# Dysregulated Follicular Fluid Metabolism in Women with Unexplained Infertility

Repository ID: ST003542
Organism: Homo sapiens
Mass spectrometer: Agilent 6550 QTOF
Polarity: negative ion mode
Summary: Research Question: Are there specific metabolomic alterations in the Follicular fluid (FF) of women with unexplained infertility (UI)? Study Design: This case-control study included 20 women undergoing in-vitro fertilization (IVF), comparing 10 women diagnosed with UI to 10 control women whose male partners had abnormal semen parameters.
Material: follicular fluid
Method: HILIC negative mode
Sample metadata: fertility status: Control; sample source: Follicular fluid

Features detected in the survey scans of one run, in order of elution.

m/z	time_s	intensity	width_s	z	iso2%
348.8724	947	4.6e2	12	-	-
293.1780	947	3.6e2	20	-	-
337.8989	948	7.1e2	21	-	-
228.9917	948	5.9e2	13	-	-
127.0389	948	4.0e2	19	-	-
346.8768	948	3.8e2	19	-	-
146.0453	950	4.2e2	7	-	-
186.9719	952	9.3e2	12	-	-
196.9831	952	7.1e2	12	-	-
272.9355	952	6.6e2	24	-	-
193.0357	952	5.3e2	29	-	-
440.8743	952	5.1e2	25	-	-
330.9140	953	8.7e2	13	-	-
242.9884	953	7.4e2	12	-	-
164.9979	953	3.8e2	14	-	-
394.0711	953	3.5e2	25	-	-
158.9480	954	5.6e2	10	-	-
366.8868	954	5.0e2	22	-	-
275.9352	954	3.7e2	18	-	-
130.9930	954	3.3e2	16	-	-
460.9630	954	3.3e2	16	-	-
169.0114	955	9.0e2	13	-	-
133.0138	955	8.5e2	59	-	-
162.0194	955	8.5e2	40	-	-
132.9941	955	8.2e2	55	-	-
297.0266	955	8.0e2	20	-	-
125.0234	955	7.8e2	49	-	-
129.0183	955	6.8e2	62	-	-
268.9898	955	6.2e2	23	-	-
250.0369	955	3.8e2	12	-	-
415.0136	955	3.0e2	11	-	-
233.0077	956	4.5e2	7	-	-
338.8951	959	9.4e2	37	-	-
232.9850	959	6.9e2	21	-	-
234.9932	959	6.7e2	11	-	-
275.8822	959	5.0e2	40	-	-
123.0445	959	4.0e2	11	-	-
103.9208	959	3.5e2	17	-	-
199.0060	961	6.0e2	25	-	-
329.0073	961	5.4e2	23	-	-
